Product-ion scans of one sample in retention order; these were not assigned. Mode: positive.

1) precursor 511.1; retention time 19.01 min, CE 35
Large (above 20% of base peak) at m/z 151.2 209.2 325.2 343.0 357.3 389.1 475.1 492.3 493.0 494.2.
Small (below 20%) at m/z 317.5 388.0 463.3 480.1.

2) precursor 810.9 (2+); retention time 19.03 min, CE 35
Large (above 20% of base peak) at m/z 680.1 722.7 736.5 737.1 788.2 1164.6.
Small (below 20%) at m/z 665.9 666.6 681.1 738.1 793.7 1065.5 1165.6 1221.7.

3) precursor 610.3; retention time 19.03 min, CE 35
Large (above 20% of base peak) at m/z 397.3 398.4 448.3 449.3 577.4.
Small (below 20%) at m/z 195.2 236.2 365.3 368.3 395.3 399.4 436.3 437.3 578.3.

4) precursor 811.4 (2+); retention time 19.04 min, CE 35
Large (above 20% of base peak) at m/z 680.1 736.7.
Small (below 20%) at m/z 666.1 681.2 722.6 723.6 727.6 737.6 788.2 793.7 1065.6 1164.6 1165.7 1221.7.

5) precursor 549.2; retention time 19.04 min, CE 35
Large (above 20% of base peak) at m/z 255.1 417.1.
Small (below 20%) at m/z 256.2 386.5 404.8 418.1 513.2 531.6 532.3.

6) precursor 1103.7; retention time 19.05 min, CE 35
Large (above 20% of base peak) at m/z 665.4 666.4 1043.5 1083.7.
Small (below 20%) at m/z 485.4 486.4 607.4 647.3 648.4 667.4 891.9 892.7 1044.4 1084.7.

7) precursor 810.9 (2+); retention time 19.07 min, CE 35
Large (above 20% of base peak) at m/z 680.1 736.6 737.6.
Small (below 20%) at m/z 666.1 681.1 722.5 723.1 787.9 788.7 793.7 1065.6 1164.6 1165.7 1221.6.

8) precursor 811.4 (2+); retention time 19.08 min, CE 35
Large (above 20% of base peak) at m/z 679.9 680.6 736.6.
Small (below 20%) at m/z 666.1 722.7 727.7 737.6 788.2 1065.6 1066.7 1164.6 1165.6 1221.6 1222.6.

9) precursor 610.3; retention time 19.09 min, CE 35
Large (above 20% of base peak) at m/z 397.2 398.3 448.3 449.3 577.3.
Small (below 20%) at m/z 195.2 236.2 365.2 368.2 395.3 399.4 436.3 578.3 592.4.

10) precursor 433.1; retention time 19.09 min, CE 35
Large (above 20% of base peak) at m/z 271.1.
Small (below 20%) at m/z 272.2.

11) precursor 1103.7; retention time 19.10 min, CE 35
Large (above 20% of base peak) at m/z 665.3 666.4 1043.5 1044.5 1083.7.
Small (below 20%) at m/z 485.4 486.4 647.5 648.4 667.5 834.5 892.4 893.5 1084.7.

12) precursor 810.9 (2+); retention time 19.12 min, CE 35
Large (above 20% of base peak) at m/z 679.8 680.5 736.6.
Small (below 20%) at m/z 666.1 722.6 723.7 737.5 788.2 793.7 1065.6 1164.6 1165.6 1221.7 1222.7.

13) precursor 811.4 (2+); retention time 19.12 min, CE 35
Large (above 20% of base peak) at m/z 679.9 680.6 736.6 737.6.
Small (below 20%) at m/z 666.2 722.6 723.5 788.2 1065.6 1066.6 1164.6 1165.6 1221.6 1222.7.

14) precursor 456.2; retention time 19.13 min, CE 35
Large (above 20% of base peak) at m/z 315.2 428.3 439.2.
Small (below 20%) at m/z 316.2 411.4 429.4 440.3.

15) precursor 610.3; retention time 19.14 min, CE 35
Large (above 20% of base peak) at m/z 397.2 398.3 448.2 449.3 577.4.
Small (below 20%) at m/z 195.2 236.2 365.2 368.3 369.3 395.5 399.3 436.3 578.4.

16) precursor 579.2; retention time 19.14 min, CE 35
Large (above 20% of base peak) at m/z 285.1.
Small (below 20%) at m/z 255.1 286.2 367.3 447.0 447.9 547.3 562.2 569.5.

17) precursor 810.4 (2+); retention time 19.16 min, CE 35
Large (above 20% of base peak) at m/z 666.2 679.9 680.6 722.7 736.4 737.1 1164.6 1165.6.
Small (below 20%) at m/z 727.7 788.0 788.6 793.3 1065.6 1221.7.

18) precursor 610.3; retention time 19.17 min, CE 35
Large (above 20% of base peak) at m/z 397.2 398.3 448.2 449.3.
Small (below 20%) at m/z 195.1 236.2 365.3 366.4 368.3 395.4 434.4 436.2 577.3 578.4.

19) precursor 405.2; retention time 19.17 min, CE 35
Large (above 20% of base peak) at m/z 225.1 386.2 387.1.
Small (below 20%) at m/z 256.2 273.9 330.1 344.1 350.9 359.0 368.6 369.2 388.0 395.3 396.8.

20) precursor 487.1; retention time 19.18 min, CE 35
Large (above 20% of base peak) at m/z 367.1 368.1 469.0.
Small (below 20%) at m/z 327.1 328.1 349.2 391.3 392.2 421.3 433.2 434.1 451.1 452.2 470.2.

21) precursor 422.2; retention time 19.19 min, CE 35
Large (above 20% of base peak) at m/z 243.0 368.8 387.1 404.9.
Small (below 20%) at m/z 207.0 225.0 244.1 351.3 368.0 386.3 388.1 391.1 403.1 404.2.

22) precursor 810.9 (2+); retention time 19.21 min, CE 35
Large (above 20% of base peak) at m/z 666.2 680.1 736.7 737.6.
Small (below 20%) at m/z 681.1 722.6 728.3 788.2 793.3 1065.6 1164.7 1165.6 1221.6 1222.6.

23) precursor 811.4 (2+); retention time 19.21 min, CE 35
Large (above 20% of base peak) at m/z 680.1 681.1 722.7 736.4 737.1 788.2 1164.6 1165.6.
Small (below 20%) at m/z 665.9 666.7 793.2 994.5 1065.5 1221.7.

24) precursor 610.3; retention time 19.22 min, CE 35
Large (above 20% of base peak) at m/z 397.3 398.3 448.3 449.3 577.3.
Small (below 20%) at m/z 195.2 236.2 365.2 368.2 396.5 399.4 436.3 578.3 592.2.

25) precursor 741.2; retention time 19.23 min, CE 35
Large (above 20% of base peak) at m/z 287.2 595.0.
Small (below 20%) at m/z 433.2 449.2.

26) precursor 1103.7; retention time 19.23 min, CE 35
Large (above 20% of base peak) at m/z 485.3 647.3 665.3 666.4 1043.6 1044.5 1083.6.
Small (below 20%) at m/z 486.3 607.3 648.4 745.5 834.3 892.5 1084.6.

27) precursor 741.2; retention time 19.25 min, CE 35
Large (above 20% of base peak) at m/z 287.1 595.0.
Small (below 20%) at m/z 433.0 449.2.

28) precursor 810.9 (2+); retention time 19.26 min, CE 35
Large (above 20% of base peak) at m/z 679.8 680.5 736.6 737.6 1164.7.
Small (below 20%) at m/z 666.2 722.5 727.6 788.3 793.1 1065.5 1066.6 1165.8 1221.7.

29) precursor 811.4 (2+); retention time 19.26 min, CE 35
Large (above 20% of base peak) at m/z 680.1 736.6 737.6.
Small (below 20%) at m/z 666.1 681.1 722.7 727.6 787.9 788.6 793.7 1065.6 1164.6 1165.6 1221.6.

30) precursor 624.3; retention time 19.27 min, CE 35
Large (above 20% of base peak) at m/z 209.2 395.3 413.2 607.3.
Small (below 20%) at m/z 195.1 345.2 363.3 381.2 411.3 439.3 457.1 474.7 593.5 608.4.

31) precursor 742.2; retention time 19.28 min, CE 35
Large (above 20% of base peak) at m/z 287.1 594.9.
Small (below 20%) at m/z 288.2 433.1 449.1 450.0 596.1 693.5.

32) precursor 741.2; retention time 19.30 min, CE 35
Large (above 20% of base peak) at m/z 287.1 594.9.
Small (below 20%) at m/z 433.2 449.1 723.0.

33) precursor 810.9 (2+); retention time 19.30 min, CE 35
Large (above 20% of base peak) at m/z 679.9 680.6 736.7.
Small (below 20%) at m/z 666.1 722.4 723.2 737.6 788.2 793.4 1065.5 1164.6 1165.6 1221.6 1222.7.

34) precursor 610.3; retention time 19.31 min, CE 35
Large (above 20% of base peak) at m/z 397.2 398.3 448.3 449.3 577.4.
Small (below 20%) at m/z 195.2 236.2 365.3 366.3 368.2 395.3 436.2 450.2 578.4.

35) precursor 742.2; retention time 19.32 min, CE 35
Large (above 20% of base peak) at m/z 287.2 595.0.
Small (below 20%) at m/z 288.2 433.1 449.0 450.1 596.1 693.2.

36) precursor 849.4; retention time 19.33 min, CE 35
Large (above 20% of base peak) at m/z 355.3 520.2 521.3 684.4 831.2.
Small (below 20%) at m/z 503.3 555.3 621.4 622.5 640.2 666.4 685.5 813.3 832.5.

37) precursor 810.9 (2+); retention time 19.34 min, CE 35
Large (above 20% of base peak) at m/z 679.8 680.6 736.7 1164.6.
Small (below 20%) at m/z 666.1 722.4 723.2 727.8 737.6 788.2 793.6 1065.5 1165.6 1221.7.

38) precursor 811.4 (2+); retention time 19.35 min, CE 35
Large (above 20% of base peak) at m/z 680.1 736.6 737.6.
Small (below 20%) at m/z 665.9 666.7 681.1 722.6 788.2 793.1 1065.6 1066.6 1164.6 1165.7 1221.7.

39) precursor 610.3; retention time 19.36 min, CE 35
Large (above 20% of base peak) at m/z 397.3 398.3 448.3 449.4 577.4.
Small (below 20%) at m/z 195.2 236.2 365.4 366.3 368.4 395.3 396.4 436.2 578.4.

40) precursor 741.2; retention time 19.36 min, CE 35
Large (above 20% of base peak) at m/z 287.1 595.0.
Small (below 20%) at m/z 366.3 432.5 449.1 480.5 529.2 559.8 607.5 627.9 655.3 673.3 693.1 712.2.

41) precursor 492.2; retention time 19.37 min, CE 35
Large (above 20% of base peak) at m/z 227.2 439.0 456.9.
Small (below 20%) at m/z 163.1 191.2 209.2 228.2 243.0 271.0 289.0 306.8 395.2 421.2 474.3.

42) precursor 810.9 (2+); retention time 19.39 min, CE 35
Large (above 20% of base peak) at m/z 666.1 680.1 736.6 737.6 1164.7.
Small (below 20%) at m/z 681.0 722.7 788.1 793.2 1065.5 1066.6 1165.7 1221.7 1222.7.

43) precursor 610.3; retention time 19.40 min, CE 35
Large (above 20% of base peak) at m/z 397.3 398.3 448.3 449.3 577.4.
Small (below 20%) at m/z 195.1 236.3 365.3 368.3 395.4 396.6 436.2 578.4 592.4.

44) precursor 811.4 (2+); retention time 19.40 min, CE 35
Large (above 20% of base peak) at m/z 679.9 680.6 736.6 1164.7.
Small (below 20%) at m/z 666.1 722.7 737.5 738.1 788.2 793.2 1065.6 1165.7 1221.6 1222.6.

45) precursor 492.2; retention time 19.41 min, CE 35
Large (above 20% of base peak) at m/z 227.1 421.2 439.0 456.9.
Small (below 20%) at m/z 149.2 163.1 191.2 209.2 228.2 317.2 395.3 440.2 458.0 474.8.

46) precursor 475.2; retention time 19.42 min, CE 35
Large (above 20% of base peak) at m/z 227.2 439.0 456.6 457.3.
Small (below 20%) at m/z 191.3 209.2 327.3 329.3 331.5 344.3 395.3 421.2 458.5 464.4.

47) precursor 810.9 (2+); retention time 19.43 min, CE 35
Large (above 20% of base peak) at m/z 680.1 736.6.
Small (below 20%) at m/z 665.8 666.7 681.1 722.7 737.6 788.1 793.7 1065.6 1164.6 1165.7 1221.7 1222.7.

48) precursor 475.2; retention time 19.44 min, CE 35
Large (above 20% of base peak) at m/z 227.2 421.2 457.2.
Small (below 20%) at m/z 191.3 209.2 247.2 327.4 329.4 387.2 395.2 438.5 439.1 440.9 456.6.

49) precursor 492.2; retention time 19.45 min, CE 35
Large (above 20% of base peak) at m/z 227.1 457.0.
Small (below 20%) at m/z 191.1 209.3 228.2 317.2 395.2 421.2 439.0 456.3 458.1 474.9.

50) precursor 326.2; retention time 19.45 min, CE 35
Large (above 20% of base peak) at m/z 308.9.
Small (below 20%) at m/z 163.0 268.3 269.3 309.7.

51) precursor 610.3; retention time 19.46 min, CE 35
Large (above 20% of base peak) at m/z 397.3 398.3 448.3 449.3 577.4.
Small (below 20%) at m/z 195.1 236.2 365.3 366.3 368.2 395.3 396.3 436.3 578.3.

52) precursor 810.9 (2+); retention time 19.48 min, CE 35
Large (above 20% of base peak) at m/z 666.1 679.8 680.6 736.6 737.6.
Small (below 20%) at m/z 722.4 723.2 788.2 793.6 1065.5 1164.6 1165.6 1221.6 1222.6.

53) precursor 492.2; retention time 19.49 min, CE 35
Large (above 20% of base peak) at m/z 227.2 421.1 439.0 457.0.
Small (below 20%) at m/z 167.1 191.2 209.2 228.3 317.2 395.3 422.1 440.1 458.1 474.9.

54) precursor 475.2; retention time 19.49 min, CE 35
Large (above 20% of base peak) at m/z 227.1 439.1 457.1.
Small (below 20%) at m/z 191.2 197.1 209.2 217.2 246.9 322.2 344.0 421.3 456.1 458.3 459.5.

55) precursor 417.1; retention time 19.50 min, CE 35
Large (above 20% of base peak) at m/z 255.2.
Small (below 20%) at m/z 256.2.

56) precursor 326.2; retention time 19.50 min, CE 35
Large (above 20% of base peak) at m/z 268.2 308.9.
Small (below 20%) at m/z 163.1 269.2 308.2.

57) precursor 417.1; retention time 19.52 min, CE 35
Large (above 20% of base peak) at m/z 255.1.
Small (below 20%) at m/z 256.1.

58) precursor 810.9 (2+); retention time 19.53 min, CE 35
Large (above 20% of base peak) at m/z 680.1 736.6 1164.7.
Small (below 20%) at m/z 666.3 681.1 722.7 737.5 787.9 788.6 793.3 1065.6 1165.6 1221.7 1222.8.

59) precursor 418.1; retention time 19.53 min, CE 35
Large (above 20% of base peak) at m/z 255.1.
Small (below 20%) at m/z 256.2.

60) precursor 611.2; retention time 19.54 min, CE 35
Large (above 20% of base peak) at m/z 287.2 397.3 448.3 449.2.
Small (below 20%) at m/z 195.2 236.3 365.3 368.3 398.3 431.2 436.2 450.3 577.4 578.4.

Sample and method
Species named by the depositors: Glycine max
Instrument: LTQ-FT (Thermo Fisher Scientific)
Run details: tissue: green seed; cultivar: Koitozairai; organism: Glycine max
Study: Comparison of seed metabolites among soybean varieties
Repository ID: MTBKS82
